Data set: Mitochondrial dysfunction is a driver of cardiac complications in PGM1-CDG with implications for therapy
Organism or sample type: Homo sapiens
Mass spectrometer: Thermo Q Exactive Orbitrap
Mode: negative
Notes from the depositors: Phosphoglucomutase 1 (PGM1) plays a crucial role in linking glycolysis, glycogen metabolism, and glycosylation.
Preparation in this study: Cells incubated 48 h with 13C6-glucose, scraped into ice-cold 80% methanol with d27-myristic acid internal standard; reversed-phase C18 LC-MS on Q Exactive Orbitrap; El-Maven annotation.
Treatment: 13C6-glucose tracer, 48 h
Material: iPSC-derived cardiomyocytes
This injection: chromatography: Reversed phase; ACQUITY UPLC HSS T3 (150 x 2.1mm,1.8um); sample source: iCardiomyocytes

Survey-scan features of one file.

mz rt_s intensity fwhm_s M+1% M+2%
143.021 2081 1.5e6 27 - -
537.017 2081 1.2e6 13 - -
715.038 2081 1.1e6 12 - -
415.057 2081 9.1e5 13 - -
497.061 2081 6.1e5 10 - -
633.036 2081 1.9e6 11 19 5
388.029 2083 1.9e6 17 - -
619.021 2083 6.1e5 13 20 -
127.997 2083 4.8e5 26 - -
254.371 2084 2.6e6 53 - -
119.035 2085 3.0e6 6 - -
119.035 2087 2.5e6 3 - -
291.007 2090 3.3e6 7 - -
119.035 2090 2.5e6 3 - -
130.944 2093 8.3e6 4 - -
320.996 2094 4.7e5 15 - -
142.020 2095 5.3e6 13 - -
141.020 2095 5.6e5 11 - -
119.035 2096 2.7e6 5 - -
115.921 2097 1.5e7 2 - -
115.921 2099 1.6e7 19 - -
447.035 2099 6.3e5 11 - -
87.045 2100 8.3e6 18 - -
283.028 2100 2.9e6 14 11 13
365.031 2100 1.1e6 12 12 15
130.944 2101 6.8e6 7 - -
399.980 2101 6.4e5 71 - -
158.939 2102 3.1e6 5 - -
156.991 2102 1.5e6 42 5 -
202.027 2102 1.5e6 18 - -
141.020 2102 5.5e5 12 - -
201.026 2103 1.2e7 18 6 -
187.010 2104 8.1e5 18 7 -
203.023 2105 1.6e6 18 - -
398.982 2105 5.9e5 42 - -
119.035 2106 2.7e6 4 - -
381.009 2107 4.7e5 29 12 -
119.035 2108 2.4e6 2 - -
345.996 2110 5.0e5 25 - -
119.035 2113 2.8e6 20 - -
299.006 2113 2.2e6 30 - -
314.978 2113 1.9e6 28 8 -
235.999 2114 2.2e6 23 - -
189.980 2114 5.8e5 31 - -
261.998 2114 4.7e5 24 - -
218.006 2114 1.2e6 34 - -
221.983 2115 4.5e6 26 6 -
303.986 2115 6.8e5 28 - -
263.994 2115 7.4e6 25 8 -
231.979 2115 8.6e5 26 20 57
249.978 2116 5.2e6 26 - -
291.988 2116 1.6e6 26 - -
390.964 2117 5.2e5 22 - -
103.920 2117 5.3e5 25 - -
207.968 2118 2.7e6 26 5 -
202.988 2118 1.3e6 37 - -
218.960 2118 9.8e5 31 - -
235.963 2118 7.4e5 23 - -
230.980 2119 1.2e6 28 7 8
87.045 2122 6.7e6 8 - -
87.045 2124 6.3e6 6 - -
201.958 2125 5.9e5 36 - -
393.963 2125 7.6e5 54 13 -
87.045 2128 5.6e6 3 - -
158.939 2128 5.7e6 28 2 -
158.939 2135 4.6e6 11 - -
119.035 2135 2.7e6 3 - -
87.045 2137 5.6e6 11 - -
130.944 2138 4.5e6 4 - -
116.929 2138 4.4e6 5 - -
119.035 2138 2.6e6 3 - -
130.944 2141 4.1e6 3 - -
119.035 2141 2.4e6 3 - -
115.921 2142 9.1e6 4 - -
119.035 2145 2.4e6 4 - -
115.921 2147 1.1e7 12 - -
236.971 2147 7.8e6 45 - -
116.929 2147 4.6e6 8 - -
87.045 2147 4.9e6 8 - -
130.944 2147 4.7e6 9 - -
119.035 2147 3.2e6 4 - -
208.950 2149 1.5e6 42 - -
158.939 2151 2.9e6 4 - -
119.035 2154 3.0e6 7 - -
115.921 2154 8.8e6 3 - -
235.979 2155 6.9e5 3 - -
232.975 2156 3.2e6 31 - -
208.950 2156 1.6e6 31 - -
235.979 2158 6.4e5 2 - -
87.045 2158 4.6e6 8 - -
130.944 2160 4.2e6 5 - -
87.045 2160 4.5e6 4 - -
87.045 2163 4.1e6 2 - -
158.939 2164 2.6e6 22 - -
119.035 2165 2.9e6 11 - -
121.030 2165 1.6e6 31 - -
116.929 2167 4.2e6 2 - -
235.979 2169 6.1e5 3 - -
221.958 2170 1.9e6 52 - -
119.035 2173 2.6e6 7 - -
